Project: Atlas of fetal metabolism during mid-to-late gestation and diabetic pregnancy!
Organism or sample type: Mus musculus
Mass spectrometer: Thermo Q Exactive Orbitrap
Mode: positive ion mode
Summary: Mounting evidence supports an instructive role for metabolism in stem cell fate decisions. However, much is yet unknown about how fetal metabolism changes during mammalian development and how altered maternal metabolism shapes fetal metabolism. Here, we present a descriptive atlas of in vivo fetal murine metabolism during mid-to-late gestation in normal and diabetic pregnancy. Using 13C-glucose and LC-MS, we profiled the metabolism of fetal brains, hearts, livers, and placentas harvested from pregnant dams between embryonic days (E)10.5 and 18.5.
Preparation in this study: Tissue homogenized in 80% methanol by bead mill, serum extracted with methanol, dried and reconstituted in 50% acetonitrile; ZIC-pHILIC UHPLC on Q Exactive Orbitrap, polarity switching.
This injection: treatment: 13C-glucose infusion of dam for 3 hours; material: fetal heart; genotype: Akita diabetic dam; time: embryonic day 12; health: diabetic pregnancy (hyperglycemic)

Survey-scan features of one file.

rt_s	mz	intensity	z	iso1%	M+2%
323	632.1126	4.1e4	-	-	-
323	178.1069	3.6e4	-	-	-
323	212.0777	3.6e4	-	-	-
323	158.0444	3.3e4	-	-	-
323	196.0797	3.1e4	-	-	-
323	380.1898	2.6e4	-	-	-
323	215.1382	2.1e4	-	-	-
326	210.0425	1.9e5	-	-	-
326	224.1121	1.7e5	-	-	-
326	258.1187	1.6e5	-	-	-
326	396.1071	1.2e5	-	-	-
326	529.2172	1.2e5	-	-	-
326	213.0936	1.2e5	-	-	-
326	134.1013	6.8e4	-	-	-
326	383.2159	6.3e4	-	-	-
326	466.1178	4.5e4	-	-	-
326	589.2185	3.7e4	-	-	-
326	266.1225	3.3e4	-	-	-
326	578.1757	2.2e4	-	-	-
326	359.1832	2.2e4	-	-	-
326	129.1020	1.9e4	-	-	-
326	201.1116	1.7e4	-	-	-
326	162.0214	1.5e4	-	-	-
326	127.0500	1.4e4	-	-	-
330	330.1299	2.1e5	1	12	-
330	212.0838	1.7e5	-	-	-
330	455.1787	1.6e5	1	23	-
330	356.2164	1.6e5	-	-	-
330	212.0861	1.6e5	-	-	-
330	188.0912	1.4e5	-	-	-
330	118.1206	1.2e5	-	-	-
330	118.0499	1.0e5	-	-	-
330	212.1111	6.9e4	-	-	-
330	100.0395	6.5e4	-	-	-
330	277.0842	5.9e4	-	-	-
330	212.0098	5.9e4	-	-	-
330	206.1381	5.2e4	-	-	-
330	422.1035	4.2e4	-	-	-
330	212.0499	4.0e4	-	-	-
330	327.1205	3.6e4	-	-	-
330	292.1492	3.1e4	-	-	-
330	373.1357	2.4e4	-	-	-
330	155.0099	1.9e4	-	-	-
330	171.1374	1.8e4	-	-	-
330	119.0927	1.8e4	-	-	-
330	339.1750	1.8e4	-	-	-
330	227.1381	1.8e4	-	-	-
332	487.1765	1.7e5	1	20	-
332	400.1134	1.6e5	1	16	-
332	376.1156	8.7e4	-	-	-
332	187.0708	6.2e4	-	-	-
332	244.1103	3.5e4	-	-	-
332	218.1129	3.4e4	-	-	-
332	177.0864	3.3e4	-	-	-
332	387.1783	3.1e4	-	-	-
332	604.3741	3.1e4	-	-	-
332	164.0734	3.1e4	-	-	-
332	399.3565	3.0e4	-	-	-
332	155.0559	2.8e4	-	-	-
332	190.0979	2.6e4	-	-	-
332	380.0870	2.1e4	-	-	-
332	422.1809	2.1e4	-	-	-
332	187.1800	1.9e4	-	-	-
332	219.0968	1.8e4	-	-	-
332	439.2091	1.5e4	-	-	-
336	616.1744	1.9e5	1	42	11
336	282.1185	1.6e5	1	10	-
336	118.0526	1.1e5	-	-	-
336	269.1346	9.9e4	-	-	-
336	245.0152	9.7e4	-	-	-
336	482.1533	9.5e4	-	-	-
336	733.2529	9.0e4	1	50	-
336	341.1726	7.9e4	-	-	-
336	395.1406	5.8e4	-	-	-
336	118.1035	5.7e4	-	-	-
336	212.1080	4.2e4	-	-	-
336	217.0674	4.0e4	-	-	-
336	352.1697	3.5e4	-	-	-
336	286.1134	3.3e4	-	-	-
336	500.2951	2.7e4	-	-	-
336	84.0812	2.1e4	-	-	-
336	117.9838	2.1e4	-	-	-
336	384.1779	2.0e4	-	-	-
336	225.0538	1.6e4	-	-	-
336	186.1847	1.5e4	-	-	-
336	198.1118	1.4e4	-	-	-
339	266.0735	7.9e4	-	-	-
339	244.1280	7.2e4	-	-	-
339	255.1190	4.5e4	-	-	-
339	235.0917	2.6e4	-	-	-
339	198.1231	2.3e4	-	-	-
339	171.0891	2.2e4	-	-	-
339	162.0496	1.9e4	-	-	-
339	398.0972	1.7e4	-	-	-
342	316.1142	1.9e5	1	13	-
342	786.1609	6.0e4	1	37	-
342	216.1223	4.5e4	-	-	-
342	456.1019	3.5e4	-	-	-
342	381.1783	2.7e4	-	-	-
342	181.0489	2.4e4	-	-	-
342	245.1485	2.4e4	-	-	-
342	404.1463	2.3e4	-	-	-
342	145.0967	2.1e4	-	-	-
345	267.1187	1.7e5	-	-	-
345	185.1642	8.5e4	-	-	-
345	203.1018	7.2e4	-	-	-
345	267.0576	6.6e4	-	-	-
345	422.1571	6.3e4	-	-	-
345	359.1544	6.1e4	-	-	-
345	257.0732	4.5e4	-	-	-
345	477.1601	3.0e4	-	-	-
345	278.2469	2.2e4	-	-	-
345	216.0857	2.0e4	-	-	-
345	206.0661	1.8e4	-	-	-
345	452.3197	1.7e4	-	-	-
345	284.2847	1.3e4	-	-	-
348	174.0380	1.2e5	-	-	-
348	203.1383	1.0e5	-	-	-
348	397.3408	4.8e4	-	-	-
348	602.3572	4.4e4	-	-	-
348	163.0383	3.9e4	-	-	-
348	350.1538	2.0e4	-	-	-
348	344.1323	1.8e4	-	-	-
348	808.1406	1.7e4	-	-	-
348	358.2255	1.7e4	-	-	-
348	273.0470	1.6e4	-	-	-
351	190.0118	4.8e4	-	-	-
351	120.0840	4.7e4	-	-	-
351	219.1330	4.1e4	-	-	-
351	365.2054	2.4e4	-	-	-
351	90.0551	2.3e4	-	-	-
351	406.1251	1.7e4	-	-	-
355	116.0603	1.5e5	-	-	-
355	731.2370	1.4e5	1	51	-
355	115.0503	1.2e5	-	-	-
355	354.2007	1.1e5	1	27	-
355	160.0339	1.0e5	-	-	-
355	248.1229	9.0e4	-	-	-
355	371.1206	4.8e4	-	-	-
355	211.1046	4.6e4	-	-	-
355	113.1076	4.5e4	-	-	-
355	155.0421	3.1e4	-	-	-
355	150.1120	2.8e4	-	-	-
355	224.0908	2.5e4	-	-	-
355	133.0790	2.2e4	-	-	-
358	284.0976	1.4e5	-	-	-
358	254.1224	1.3e5	-	-	-
358	286.1748	1.1e5	-	-	-
358	226.0441	1.1e5	-	-	-
358	198.0882	9.6e4	-	-	-
358	309.1462	8.7e4	-	-	-
358	147.0435	6.7e4	-	-	-
358	119.0488	6.0e4	-	-	-
358	212.1766	6.0e4	-	-	-
358	272.0786	5.8e4	-	-	-
358	253.1149	5.6e4	-	-	-
358	260.1958	5.3e4	-	-	-
358	498.2783	5.3e4	-	-	-
358	154.0260	5.2e4	-	-	-
358	194.0472	3.2e4	-	-	-
358	220.0362	3.0e4	-	-	-
358	437.1307	2.9e4	-	-	-
358	387.1410	2.5e4	-	-	-
358	168.0684	2.5e4	-	-	-
358	216.0656	1.9e4	-	-	-
361	116.0632	2.1e5	1	10	-
361	116.0355	2.0e5	1	16	-
361	343.2325	1.8e5	1	21	-
361	445.1629	1.2e5	-	-	-
361	172.1199	9.8e4	-	-	-
361	306.0796	9.5e4	-	-	-
361	204.0624	6.7e4	-	-	-
361	157.0967	6.2e4	-	-	-
361	393.1670	4.4e4	-	-	-
361	288.2014	4.1e4	-	-	-
361	123.0439	3.9e4	-	-	-
361	399.1599	3.5e4	-	-	-
361	123.0402	3.4e4	-	-	-
361	364.0900	2.6e4	-	-	-
361	253.0436	2.5e4	-	-	-
361	151.0960	2.0e4	-	-	-
364	116.0522	2.2e5	-	-	-
364	116.0797	2.2e5	-	-	-
364	188.0345	1.4e5	-	-	-
364	161.0914	1.0e5	-	-	-
364	90.0916	3.5e4	-	-	-
364	279.0999	3.2e4	-	-	-
364	322.0533	3.1e4	-	-	-
364	231.1269	2.6e4	-	-	-
364	549.2199	2.4e4	-	-	-
367	116.1025	2.4e5	-	-	-
367	117.0770	9.1e4	-	-	-
367	164.0662	2.8e4	-	-	-
371	143.0811	2.2e5	-	-	-
371	369.2116	1.4e5	1	21	-
371	201.1225	1.4e5	-	-	-
371	112.0869	6.0e4	-	-	-
371	247.1280	4.4e4	-	-	-
371	165.1129	3.4e4	-	-	-
371	74.0969	1.9e4	-	-	-
374	364.1157	2.4e5	-	-	-
374	160.1251	2.2e5	-	-	-
374	160.1554	2.1e5	-	-	-
374	160.1077	1.2e5	-	-	-
374	161.1299	1.2e5	-	-	-
374	386.0973	7.7e4	-	-	-
374	213.0629	7.6e4	-	-	-
374	160.1601	7.2e4	-	-	-
374	160.1043	6.9e4	-	-	-
374	162.0692	5.8e4	-	-	-
374	116.0905	5.6e4	-	-	-
374	162.1498	5.5e4	-	-	-
374	162.1456	5.1e4	-	-	-
374	285.1011	2.6e4	-	-	-
377	352.1000	4.2e4	-	-	-
377	314.0987	4.0e4	-	-	-
377	392.0943	4.0e4	-	-	-
377	440.2040	3.6e4	-	-	-
377	169.1327	2.8e4	-	-	-
377	97.9915	2.8e4	-	-	-
380	160.1260	2.4e5	-	-	-
380	167.1537	1.4e5	-	-	-
380	160.1529	1.4e5	-	-	-
380	385.1270	1.2e5	-	-	-
380	221.0177	9.4e4	-	-	-
380	181.0076	7.7e4	-	-	-
380	160.1864	6.7e4	-	-	-
380	102.0915	5.9e4	-	-	-
380	139.0174	5.7e4	-	-	-
380	408.1641	3.1e4	-	-	-
380	149.1169	3.0e4	-	-	-
380	458.1845	2.9e4	-	-	-
380	100.1121	2.4e4	-	-	-
380	141.0907	1.9e4	-	-	-
383	269.0386	2.3e5	-	-	-
383	162.0932	2.1e5	-	-	-
383	160.1117	2.0e5	-	-	-
383	162.0542	1.2e5	-	-	-
383	313.1743	7.8e4	-	-	-
383	480.1259	6.6e4	-	-	-
383	291.0203	5.8e4	-	-	-
383	216.0623	5.6e4	-	-	-
383	144.0650	5.4e4	-	-	-
383	276.1948	5.3e4	-	-	-
383	183.0428	4.6e4	-	-	-
383	302.0984	4.1e4	-	-	-
383	344.0886	4.0e4	-	-	-
383	178.1067	3.7e4	-	-	-
383	432.2363	3.6e4	-	-	-
383	188.1276	3.2e4	-	-	-
383	298.0957	3.1e4	-	-	-
383	104.0591	2.0e4	-	-	-
387	262.1276	1.4e5	1	25	-
387	212.0831	1.2e5	-	-	-
387	408.1421	1.0e5	-	-	-
387	260.0731	9.4e4	-	-	-
387	160.0798	6.7e4	-	-	-
387	210.0755	6.0e4	-	-	-
387	192.1225	4.5e4	-	-	-
387	435.0772	3.5e4	-	-	-
387	199.1686	3.1e4	-	-	-
387	401.2460	3.1e4	-	-	-
387	246.1327	3.1e4	-	-	-
387	142.0860	2.8e4	-	-	-
387	235.1168	2.5e4	-	-	-
387	212.1204	2.5e4	-	-	-
387	432.1048	2.3e4	-	-	-
387	502.1072	2.3e4	-	-	-
387	243.1365	2.2e4	-	-	-
390	413.0957	1.2e5	-	-	-
390	220.0808	1.1e5	-	-	-
390	209.0722	5.0e4	-	-	-
390	400.1155	4.9e4	-	-	-
390	238.0913	4.4e4	-	-	-
390	430.1241	4.2e4	-	-	-
390	330.1283	2.9e4	-	-	-
390	266.1224	2.9e4	-	-	-
390	172.0961	2.8e4	-	-	-
390	468.2417	1.8e4	-	-	-
393	180.0861	2.4e5	1	13	-
393	713.0645	1.9e5	-	-	-
393	289.0477	1.5e5	-	-	-
393	212.0629	1.1e5	-	-	-
393	322.1056	8.1e4	-	-	-
393	212.0120	8.0e4	-	-	-
393	212.1310	7.0e4	-	-	-
393	307.0582	6.6e4	-	-	-
393	292.0344	6.1e4	-	-	-
393	342.2010	4.8e4	-	-	-
393	212.1154	4.8e4	-	-	-
393	141.9987	4.7e4	-	-	-
393	195.0873	4.6e4	-	-	-
393	252.1432	4.2e4	-	-	-
393	329.0399	3.9e4	-	-	-
393	356.0898	3.9e4	-	-	-
393	669.1778	2.8e4	-	-	-
393	390.1312	2.7e4	-	-	-
393	80.9482	2.5e4	-	-	-
393	166.0970	2.4e4	-	-	-
393	277.0882	2.1e4	-	-	-
393	152.1277	2.1e4	-	-	-
393	304.2472	1.6e4	-	-	-
396	332.0741	1.7e5	-	-	-
396	248.1118	6.3e4	-	-	-
396	543.1611	3.6e4	-	-	-
396	220.1170	3.6e4	-	-	-
396	212.0707	3.6e4	-	-	-
396	230.1207	3.2e4	-	-	-
396	187.1071	2.9e4	-	-	-
396	190.0816	2.9e4	-	-	-
396	225.0727	2.7e4	-	-	-
396	264.1067	2.6e4	-	-	-
396	89.0349	2.6e4	-	-	-
396	193.1328	2.2e4	-	-	-
396	204.0861	2.1e4	-	-	-
396	358.1052	2.1e4	-	-	-
396	148.0601	2.0e4	-	-	-
396	222.0964	1.6e4	-	-	-
396	296.2573	1.5e4	-	-	-
396	131.0813	1.5e4	-	-	-
396	298.2729	1.5e4	-	-	-
396	262.1428	1.4e4	-	-	-
400	286.1135	2.3e5	1	12	-
400	288.1373	2.2e5	-	-	-
400	192.1589	2.1e5	-	-	-
400	212.0587	1.1e5	-	-	-
400	285.1273	8.5e4	1	25	-
400	200.1124	8.1e4	-	-	-
400	189.1059	6.6e4	-	-	-
400	574.0927	6.5e4	-	-	-
400	212.0749	4.8e4	-	-	-
400	212.1079	4.7e4	-	-	-
400	144.0651	4.3e4	-	-	-
400	165.0753	3.0e4	-	-	-
400	201.1591	2.7e4	-	-	-
400	493.2044	2.6e4	-	-	-
400	287.1342	2.6e4	-	-	-
400	244.0477	2.5e4	-	-	-
400	224.0549	2.2e4	-	-	-
400	497.2006	2.2e4	-	-	-
400	350.1004	2.2e4	-	-	-
400	206.1326	2.2e4	-	-	-
400	147.0648	1.7e4	-	-	-
400	365.2054	1.7e4	-	-	-
400	186.0960	1.5e4	-	-	-
403	204.0973	9.5e4	-	-	-
403	310.1193	9.4e4	-	-	-
403	120.0789	8.5e4	-	-	-
403	515.1864	6.0e4	1	34	-
403	292.1016	4.3e4	-	-	-
403	307.1088	3.9e4	-	-	-
403	280.1090	3.2e4	-	-	-
403	178.0706	2.3e4	-	-	-
403	212.3412	1.5e4	-	-	-
403	596.0733	1.5e4	-	-	-
406	164.0289	1.5e5	-	-	-
406	193.0942	1.5e5	-	-	-
406	274.0889	1.1e5	1	29	22
406	208.0777	1.1e5	1	22	-
406	120.0499	1.1e5	-	-	-
406	255.1169	9.9e4	1	22	19
406	253.1103	9.8e4	-	-	-
406	120.1002	9.3e4	-	-	-
406	310.1117	8.4e4	-	-	-
406	416.1548	7.9e4	1	23	-
406	221.0415	6.8e4	-	-	-
406	314.0834	5.4e4	-	-	-
406	176.1275	5.2e4	-	-	-
406	320.0729	4.9e4	-	-	-
406	362.1000	4.3e4	-	-	-
406	210.0845	3.7e4	-	-	-
406	302.1433	3.2e4	-	-	-
406	277.0991	3.2e4	-	-	-
406	375.1158	3.0e4	-	-	-
406	246.1803	3.0e4	-	-	-
406	260.1709	2.9e4	-	-	-
406	521.2063	2.3e4	-	-	-
406	155.0424	2.2e4	-	-	-
406	411.1590	2.2e4	-	-	-
406	215.1020	2.2e4	-	-	-
406	203.1831	1.9e4	-	-	-
406	120.0556	1.9e4	-	-	-
406	118.0685	1.6e4	-	-	-
406	198.1118	1.1e4	-	-	-
409	444.1494	1.8e5	-	-	-
409	249.0362	1.4e5	-	-	-
409	212.1049	1.3e5	-	-	-
409	212.0861	1.3e5	-	-	-
409	133.0604	8.0e4	-	-	-
409	312.1152	8.0e4	-	-	-
409	358.1958	7.6e4	-	-	-
409	237.0757	7.3e4	-	-	-
409	142.0471	7.3e4	-	-	-
409	254.1137	7.0e4	-	-	-
409	735.2319	5.3e4	1	47	-
409	209.0681	5.0e4	-	-	-
409	219.0259	4.3e4	-	-	-
409	278.0179	4.1e4	-	-	-
409	202.0685	3.7e4	-	-	-
409	212.0778	3.4e4	-	-	-
